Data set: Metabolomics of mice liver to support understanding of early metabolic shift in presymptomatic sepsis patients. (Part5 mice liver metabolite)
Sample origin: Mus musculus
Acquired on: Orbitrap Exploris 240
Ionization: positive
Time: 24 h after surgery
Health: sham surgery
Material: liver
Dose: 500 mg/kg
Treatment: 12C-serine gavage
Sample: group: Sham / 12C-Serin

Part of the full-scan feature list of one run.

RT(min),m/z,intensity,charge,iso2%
0.07,73.066,7.7e4,-,-
0.12,117.959,6.5e5,-,-
0.18,173.029,2.3e5,-,-
0.20,417.840,1.4e5,1,-
0.20,485.811,8.4e4,-,-
0.20,403.860,8.0e4,-,-
0.21,433.818,7.2e4,-,-
0.22,158.017,6.9e4,-,-
0.23,88.968,1.9e5,-,-
0.23,130.963,1.3e5,-,-
0.23,164.984,9.0e4,-,-
0.23,173.961,7.4e4,-,-
0.23,281.912,6.8e4,-,-
0.24,89.964,5.6e5,-,-
0.24,79.956,5.2e5,-,-
0.24,191.972,3.9e5,-,-
0.24,264.873,3.8e5,1,-
0.24,104.963,3.5e5,-,-
0.24,263.889,3.0e5,-,-
0.24,96.982,2.5e5,-,-
0.24,81.954,2.4e5,-,-
0.24,282.883,1.6e5,-,-
0.24,115.963,1.2e5,-,-
0.24,98.980,1.1e5,-,-
0.24,308.900,1.0e5,-,-
0.24,97.966,9.8e4,-,-
0.24,118.979,9.6e4,-,-
0.24,281.899,9.2e4,-,-
0.24,278.889,8.7e4,-,-
0.24,103.979,8.6e4,-,-
0.24,159.982,7.9e4,-,-
0.24,246.862,7.9e4,-,-
0.24,121.954,7.5e4,-,-
0.24,148.973,6.3e4,-,-
0.24,136.990,6.1e4,-,-
0.26,157.018,8.1e4,-,-
0.29,258.901,7.9e4,-,-
0.30,159.013,6.8e5,1,-
0.31,432.820,7.4e4,-,-
0.35,400.800,1.7e5,-,-
0.41,431.819,3.7e5,-,-
0.42,429.824,9.8e4,-,-
0.42,430.823,6.2e4,-,-
0.43,418.811,9.7e4,-,-
0.53,89.964,5.8e5,-,-
0.56,462.825,2.5e5,-,-
0.59,480.836,1.0e5,-,-
0.59,460.830,6.9e4,-,-
0.66,172.992,1.7e5,-,-
0.70,137.970,7.8e4,-,-
0.74,89.964,6.8e5,1,-
0.74,118.966,1.6e5,-,-
0.76,470.811,6.6e4,-,-
0.76,463.808,6.0e4,-,-
0.79,677.335,7.8e4,-,-
0.85,89.964,6.9e5,-,-
0.85,135.969,4.0e5,-,-
0.86,90.971,1.1e5,-,-
0.87,484.828,1.1e5,-,-
0.91,305.148,2.2e5,-,-
0.91,265.145,1.8e5,-,-
0.91,303.148,1.7e5,-,-
0.91,293.119,1.6e5,-,-
0.91,204.220,1.3e5,-,-
0.91,112.112,1.0e5,-,-
0.91,267.143,8.8e4,-,-
0.91,295.118,8.5e4,-,-
0.91,307.144,8.1e4,-,-
0.95,84.044,2.8e5,-,-
0.96,248.090,1.4e5,-,-
0.96,208.087,7.0e4,-,-
0.96,75.092,6.2e4,-,-
0.97,162.956,1.0e5,-,-
1.01,119.019,6.3e5,1,15
1.01,148.977,3.2e5,-,-
1.01,86.993,3.1e5,-,-
1.01,105.003,3.0e5,1,13
1.01,130.965,3.0e5,-,-
1.01,248.901,2.7e5,-,-
1.01,101.008,2.6e5,-,-
1.01,102.970,2.4e5,-,-
1.01,132.998,2.4e5,1,31
1.01,216.951,1.9e5,-,-
1.01,116.986,1.7e5,-,-
1.01,232.923,1.6e5,1,-
1.01,249.949,1.2e5,1,-
1.01,234.961,1.1e5,-,-
1.01,151.009,9.9e4,-,-
1.01,218.984,9.7e4,-,-
1.01,230.890,8.1e4,-,-
1.01,114.988,7.9e4,-,-
1.01,137.029,7.1e4,-,-
1.01,68.982,6.2e4,-,-
1.02,72.081,3.4e5,1,-
1.02,125.953,6.2e4,-,-
1.06,130.086,5.8e5,-,-
1.06,115.087,4.2e5,-,-
1.06,70.065,2.2e5,-,-
1.06,155.079,1.5e5,-,-
1.07,298.187,5.4e5,-,-
1.07,169.095,4.4e5,-,-
1.07,171.053,4.0e5,-,-
1.07,84.081,1.3e5,-,-
1.07,226.951,6.2e4,-,-
1.08,174.896,7.5e5,-,-
1.08,84.911,3.8e5,-,-
1.08,156.042,3.4e5,-,-
1.08,185.069,3.4e5,-,-
1.08,268.855,3.3e5,-,-
1.08,352.816,3.1e5,-,-
1.08,90.977,2.6e5,-,-
1.08,298.993,2.3e5,-,-
1.08,86.909,1.5e5,-,-
1.08,283.019,1.1e5,-,-
1.08,102.055,9.3e4,-,-
1.08,127.039,8.4e4,-,-
1.08,225.016,7.0e4,-,-
1.08,233.078,6.0e4,-,-
1.09,205.047,8.1e4,-,-
1.09,169.930,6.7e4,-,-
1.11,118.086,7.4e5,-,-
1.11,261.037,1.1e5,-,-
1.11,219.005,9.2e4,-,-
1.11,142.026,6.7e4,-,-
1.12,219.027,5.3e5,-,-
1.12,218.150,4.9e5,1,-
1.12,213.098,3.9e5,-,-
1.12,173.021,3.7e5,-,-
1.12,161.128,3.2e5,-,-
1.12,98.984,3.0e5,-,-
1.12,201.934,2.9e5,-,-
1.12,243.026,2.0e5,-,-
1.12,198.097,2.0e5,-,-
1.12,243.109,1.9e5,-,-
1.12,270.120,1.1e5,-,-
1.12,107.930,1.1e5,-,-
1.12,175.964,8.6e4,-,-
1.12,109.028,6.7e4,-,-
1.13,170.092,7.1e5,-,-
1.13,88.039,5.6e5,-,-
1.13,251.037,4.6e5,-,-
1.13,108.011,3.6e5,-,-
1.13,163.978,3.5e5,-,-
1.13,275.171,3.3e5,1,-
1.13,148.004,2.9e5,-,-
1.13,95.060,2.6e5,-,-
1.13,84.044,2.2e5,-,-
1.13,83.060,1.8e5,-,-
1.13,74.024,1.2e5,-,-
1.13,127.022,1.1e5,-,-
1.13,197.952,1.1e5,-,-
1.13,93.045,7.4e4,-,-
1.14,86.096,3.9e5,-,-
1.14,196.968,3.1e5,-,-
1.14,185.071,2.7e5,-,-
1.14,206.055,2.6e5,-,-
1.14,125.000,1.8e5,-,-
1.14,248.160,1.3e5,-,-
1.14,204.087,8.4e4,-,-
1.14,230.935,7.5e4,-,-
1.14,252.144,6.8e4,-,-
1.14,256.001,6.1e4,-,-
1.14,193.082,6.1e4,-,-
1.15,118.086,7.1e5,-,-
1.15,272.089,6.1e5,-,-
1.15,216.063,2.8e5,-,-
1.15,175.144,1.7e5,-,-
1.15,92.016,1.1e5,-,-
1.15,198.053,8.7e4,-,-
1.15,290.100,7.9e4,-,-
1.15,148.977,7.7e4,-,-
1.15,212.925,6.4e4,-,-
1.15,220.093,6.3e4,-,-
1.16,189.980,4.1e5,-,-
1.16,91.058,2.2e5,-,-
1.16,233.022,1.7e5,-,-
1.16,145.990,6.1e4,-,-
1.17,250.122,8.4e4,-,-
1.17,90.057,6.6e4,-,-
1.18,185.032,5.1e5,-,-
1.18,194.058,5.1e5,-,-
1.18,247.001,2.9e5,-,-
1.18,560.079,2.2e5,1,-
1.18,172.992,1.2e5,-,-
1.18,148.074,1.1e5,-,-
1.18,167.022,8.8e4,-,-
1.18,179.055,7.6e4,-,-
1.19,169.058,4.2e5,-,-
1.19,227.114,3.0e5,-,-
1.19,151.048,1.6e5,-,-
1.19,152.032,1.2e5,-,-
1.20,431.088,2.1e5,-,-
1.20,132.066,2.0e5,-,-
1.20,247.058,2.0e5,-,-
1.20,178.107,9.7e4,-,-
1.20,121.099,7.1e4,-,-
1.22,358.035,3.7e5,-,-
1.22,276.155,2.8e5,-,-
1.22,154.134,2.1e5,-,-
1.22,109.028,1.7e5,-,-
1.22,135.081,1.7e5,-,-
1.22,140.143,1.6e5,-,-
1.22,257.125,1.3e5,-,-
1.22,158.092,1.3e5,-,-
1.22,284.135,1.2e5,-,-
1.22,177.087,1.2e5,-,-
1.22,125.001,1.0e5,-,-
1.22,204.098,9.1e4,-,-
1.22,380.920,9.0e4,-,-
1.22,233.982,8.7e4,-,-
1.22,381.059,8.2e4,-,-
1.22,76.076,7.8e4,-,-
1.22,265.023,7.8e4,-,-
1.23,232.140,7.1e5,-,-
1.23,391.102,6.6e5,-,-
1.23,162.076,6.5e5,-,-
1.23,97.028,4.8e5,-,-
1.23,415.053,3.8e5,-,-
1.23,355.032,3.2e5,1,44
1.23,69.034,2.6e5,-,-
1.23,382.043,2.3e5,-,-
1.23,224.094,2.3e5,-,-
1.23,144.065,2.2e5,-,-
1.23,294.003,1.8e5,-,-
1.23,245.023,1.8e5,-,-
1.23,405.050,1.7e5,-,-
1.23,295.011,1.6e5,-,-
1.23,124.087,1.6e5,-,-
1.23,279.000,1.0e5,-,-
1.23,234.990,1.0e5,-,-
1.23,106.086,9.7e4,-,-
1.23,247.985,9.4e4,-,-
1.23,91.039,8.8e4,-,-
1.23,348.006,8.4e4,-,-
1.23,414.046,8.2e4,-,-
1.23,284.991,7.6e4,-,-
1.23,81.033,7.5e4,-,-
1.23,221.042,6.8e4,-,-
1.23,417.054,6.4e4,-,-
1.23,284.053,6.4e4,-,-
1.24,205.068,4.2e5,-,-
1.24,262.151,4.2e5,-,-
1.24,234.108,2.9e5,-,-
1.24,451.030,2.4e5,-,-
1.24,80.049,1.9e5,-,-
1.24,114.066,8.9e4,-,-
1.25,160.097,3.9e5,-,-
1.25,99.044,1.4e5,-,-
1.25,162.112,1.3e5,-,-
1.25,135.065,9.9e4,-,-
1.25,189.073,8.8e4,-,-
1.26,122.027,1.4e5,-,-
1.26,90.091,1.3e5,-,-
1.26,144.102,9.1e4,-,-
1.26,148.114,8.9e4,-,-
1.26,140.068,8.5e4,-,-
1.26,117.055,7.1e4,-,-
1.27,322.879,6.4e4,-,-
1.28,115.963,1.3e5,-,-
1.28,156.042,1.2e5,-,-
1.28,159.946,1.1e5,-,-
1.28,146.938,8.2e4,-,-
1.29,325.113,1.9e5,-,-
1.29,134.961,1.3e5,-,-
1.29,159.076,1.1e5,-,-
1.29,176.103,1.1e5,-,-
1.30,233.063,5.2e5,-,-
1.30,210.097,3.8e5,-,-
1.30,249.037,2.8e5,-,-
1.30,360.150,2.7e5,-,-
1.30,228.108,2.2e5,-,-
1.30,104.071,1.8e5,-,-
1.30,365.105,1.1e5,-,-
1.30,166.053,9.5e4,-,-
1.30,381.079,9.5e4,-,-
1.30,241.130,7.1e4,-,-
1.30,121.954,6.7e4,-,-
1.31,189.016,2.2e5,-,-
1.31,133.050,2.1e5,-,-
1.31,146.081,1.7e5,-,-
1.31,118.061,1.3e5,-,-
1.31,132.066,1.1e5,-,-
1.31,164.128,9.0e4,-,-
1.31,250.985,7.0e4,-,-
1.33,69.045,3.8e5,-,-
1.33,150.076,3.0e5,-,-
1.33,73.028,7.1e4,-,-
1.34,186.076,6.2e5,1,-
1.34,260.053,5.8e5,1,-
1.34,222.097,4.4e5,-,-
1.34,218.114,2.5e5,-,-
1.34,138.055,2.3e5,-,-
1.34,168.066,2.1e5,-,-
1.34,177.087,1.1e5,-,-
1.34,286.961,9.1e4,-,-
1.36,80.049,2.2e5,-,-
1.36,181.033,2.0e5,-,-
1.36,116.045,1.3e5,-,-
1.37,192.980,3.7e5,-,-
1.37,115.037,3.0e5,-,-
1.37,105.110,2.3e5,-,-
1.38,111.148,5.2e5,-,-
1.38,114.055,2.7e5,-,-
1.38,193.151,1.4e5,-,-
1.38,68.130,1.3e5,-,-
1.38,66.115,1.2e5,-,-
1.39,102.091,5.9e5,-,-
1.39,85.028,5.6e5,-,-
1.39,163.110,4.2e5,-,-
1.39,73.969,3.6e5,-,-
1.39,313.310,1.9e5,-,-
1.39,158.962,1.5e5,-,-
1.39,314.314,7.0e4,-,-
1.39,100.932,6.1e4,-,-
1.41,203.086,3.3e5,-,-
1.41,129.066,1.2e5,-,-
1.41,560.078,1.1e5,-,-
1.41,188.176,1.0e5,-,-
1.42,462.825,8.1e4,-,-
1.42,72.937,7.5e4,-,-
1.43,76.076,3.0e5,-,-
1.43,138.055,2.7e5,-,-
1.43,88.076,2.3e5,-,-
1.43,150.076,1.1e5,-,-
1.43,133.050,8.1e4,-,-
1.44,70.065,6.8e5,-,-
1.44,145.050,2.9e5,-,-
1.44,374.166,2.8e5,-,-
1.44,304.162,2.4e5,-,-
1.44,163.060,1.7e5,-,-
1.45,381.079,6.4e5,1,-
1.45,707.221,2.3e5,1,-
1.45,342.139,2.0e5,-,-
1.45,161.092,1.4e5,-,-
1.45,443.048,1.1e5,-,-
1.45,252.144,8.4e4,-,-
1.45,127.039,7.3e4,-,-
1.46,458.187,7.2e5,1,-
1.46,337.161,4.5e5,1,-
1.46,215.995,3.2e5,-,-
1.46,222.097,2.8e5,-,-
1.46,117.068,1.5e5,-,-
1.46,231.134,6.9e4,-,-
1.49,120.066,9.8e4,-,-
1.50,168.066,6.6e5,1,-
1.50,173.042,6.5e5,-,-
1.50,69.045,5.7e5,-,-
1.50,168.087,3.8e5,-,-
1.50,84.044,2.8e5,-,-
1.50,260.053,2.8e5,-,-
1.50,150.076,2.0e5,-,-
1.50,586.195,9.9e4,-,-
1.50,132.066,9.8e4,-,-
1.50,115.087,7.0e4,-,-
1.51,118.943,1.6e5,-,-
1.52,89.964,6.7e5,-,-
1.52,330.140,1.1e5,-,-
1.52,335.095,9.1e4,-,-
1.52,79.956,7.8e4,-,-
1.52,175.988,6.6e4,-,-
1.53,147.076,3.8e5,-,-
1.53,87.044,2.0e5,-,-
1.53,177.956,1.8e5,-,-
1.53,252.897,7.7e4,-,-
1.55,162.956,6.9e5,-,-
1.55,189.135,6.7e5,1,-
1.55,100.076,6.6e5,-,-
1.55,246.181,5.5e5,-,-
1.55,133.074,3.1e5,-,-
1.55,252.144,2.9e5,-,-
1.55,191.103,2.7e5,-,-
1.55,163.940,2.5e5,-,-
1.55,219.098,2.2e5,-,-
1.55,143.082,2.0e5,-,-
1.55,201.087,1.9e5,-,-
1.55,88.022,1.9e5,-,-
1.55,97.028,1.8e5,-,-
1.55,134.961,1.8e5,-,-
1.55,255.108,1.7e5,-,-
1.55,157.061,1.7e5,-,-
1.55,119.959,1.6e5,-,-
1.55,102.055,1.5e5,-,-
1.55,272.134,1.5e5,-,-
1.55,244.165,1.3e5,-,-
1.55,72.961,1.2e5,-,-
1.55,188.128,1.2e5,-,-
1.55,218.114,1.0e5,-,-
1.55,184.073,9.3e4,-,-
1.55,200.103,9.0e4,-,-
1.55,146.938,8.7e4,-,-
1.55,88.039,7.9e4,-,-
1.55,94.065,7.7e4,-,-
1.55,322.879,7.6e4,-,-
1.55,181.951,7.5e4,-,-
1.55,148.060,6.8e4,-,-
1.55,279.884,6.7e4,1,-
1.55,127.050,6.3e4,-,-
1.56,80.049,3.2e5,-,-
1.56,172.992,1.7e5,-,-
1.56,277.089,1.5e5,-,-
